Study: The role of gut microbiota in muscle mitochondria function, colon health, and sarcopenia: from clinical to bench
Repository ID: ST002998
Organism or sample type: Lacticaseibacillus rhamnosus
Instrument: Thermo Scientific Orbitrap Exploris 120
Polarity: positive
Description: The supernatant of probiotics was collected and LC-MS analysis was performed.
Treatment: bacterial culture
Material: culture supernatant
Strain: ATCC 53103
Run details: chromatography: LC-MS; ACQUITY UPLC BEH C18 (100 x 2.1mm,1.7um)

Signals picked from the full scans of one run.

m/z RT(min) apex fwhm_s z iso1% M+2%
779.4 2.66 5.1e5 4 1 33 -
241.1 2.66 5.0e5 7 - - -
496.3 2.67 6.1e6 4 1 24 3
518.3 2.67 2.6e6 4 - - -
203.1 2.67 9.1e5 4 - - -
277.1 2.67 7.7e5 7 - - -
661.4 2.67 5.7e5 2 - - -
215.1 2.67 5.6e5 5 - - -
376.1 2.67 5.3e5 3 - - -
363.2 2.69 5.0e6 3 - - -
175.1 2.69 4.5e6 8 - - -
135.1 2.69 4.0e6 4 - - -
265.1 2.69 2.8e6 3 - - -
243.1 2.69 2.6e6 3 - - -
226.1 2.69 1.5e6 3 - - -
89.1 2.69 1.1e6 7 - - -
627.4 2.69 8.8e5 3 - - -
147.1 2.69 7.1e5 9 - - -
373.2 2.69 6.4e5 3 - - -
639.4 2.69 6.4e5 3 - - -
223.1 2.69 6.2e5 3 - - -
442.3 2.69 6.1e5 4 - - -
548.2 2.69 4.9e5 3 - - -
311.2 2.69 4.8e5 4 - - -
358.2 2.70 5.2e6 3 - - -
268.1 2.70 8.2e5 3 - - -
334.2 2.70 6.8e5 4 - - -
765.5 2.70 6.7e5 3 1 52 -
341.2 2.70 5.6e5 3 - - -
252.1 2.71 5.7e6 3 - - -
253.1 2.71 4.1e6 3 - - -
219.1 2.71 4.0e6 3 - - -
275.1 2.71 1.9e6 3 - - -
407.2 2.71 1.3e6 3 - - -
423.2 2.71 1.1e6 3 - - -
823.5 2.71 6.0e5 5 - - -
801.5 2.71 5.4e5 5 1 49 -
431.2 2.71 5.1e5 3 - - -
694.4 2.72 1.5e6 6 - - -
694.9 2.72 8.8e5 6 - - -
345.2 2.72 7.0e5 11 - - -
451.2 2.72 6.8e5 3 - - -
867.5 2.72 5.0e5 4 - - -
371.2 2.73 1.4e6 5 - - -
708.4 2.73 8.0e5 4 - - -
467.2 2.73 7.6e5 3 - - -
708.8 2.73 7.6e5 9 - - -
693.7 2.73 6.9e5 9 - - -
300.2 2.73 6.5e5 7 - - -
694.1 2.73 5.9e5 5 - - -
490.3 2.74 5.6e6 3 1 27 -
679.4 2.74 6.9e5 5 - - -
352.2 2.75 4.0e6 3 - - -
330.1 2.75 3.8e6 4 1 14 -
534.3 2.75 3.6e6 3 1 24 -
140.1 2.75 3.4e6 4 1 6 -
156.0 2.75 1.5e6 5 - - -
469.3 2.75 1.5e6 3 - - -
578.3 2.76 2.9e6 3 1 30 -
622.4 2.76 1.8e6 3 1 33 -
723.8 2.76 5.3e5 9 - - -
387.3 2.78 3.7e6 5 1 18 -
220.1 2.78 3.0e6 3 - - -
273.1 2.78 1.8e6 5 - - -
504.3 2.78 1.8e6 3 - - -
666.4 2.78 9.8e5 3 1 28 -
209.1 2.78 8.9e5 3 - - -
344.2 2.78 5.6e5 5 - - -
680.4 2.78 5.6e5 6 - - -
252.1 2.79 2.7e6 3 - - -
148.1 2.79 2.0e6 3 - - -
292.2 2.79 1.6e6 2 - - -
342.1 2.79 1.4e6 3 1 26 -
284.1 2.79 1.2e6 3 - - -
364.1 2.79 7.5e5 3 - - -
416.3 2.79 6.2e5 5 - - -
647.4 2.79 5.9e5 3 1 40 -
680.8 2.79 5.3e5 5 - - -
129.1 2.79 5.0e5 11 - - -
176.1 2.80 1.9e6 5 - - -
552.3 2.80 1.6e6 5 - - -
305.1 2.80 8.0e5 3 - - -
397.2 2.80 6.1e5 3 - - -
709.8 2.81 1.2e6 4 - - -
710.1 2.81 1.2e6 5 - - -
767.1 2.81 1.2e6 5 - - -
695.0 2.81 7.5e5 8 1 66 -
1077.6 2.81 7.2e5 3 1 55 -
1099.7 2.81 6.5e5 4 - - -
1055.6 2.81 4.8e5 3 1 59 -
754.1 2.82 3.5e6 3 - - -
753.8 2.82 3.3e6 3 1 31 -
739.4 2.82 2.9e6 4 1 16 -
739.1 2.82 2.8e6 3 1 27 -
177.1 2.82 2.6e6 3 - - -
754.5 2.82 2.4e6 3 - - -
724.8 2.82 1.9e6 4 - - -
724.4 2.82 1.8e6 4 1 40 -
739.8 2.82 1.5e6 3 - - -
725.1 2.82 1.2e6 4 - - -
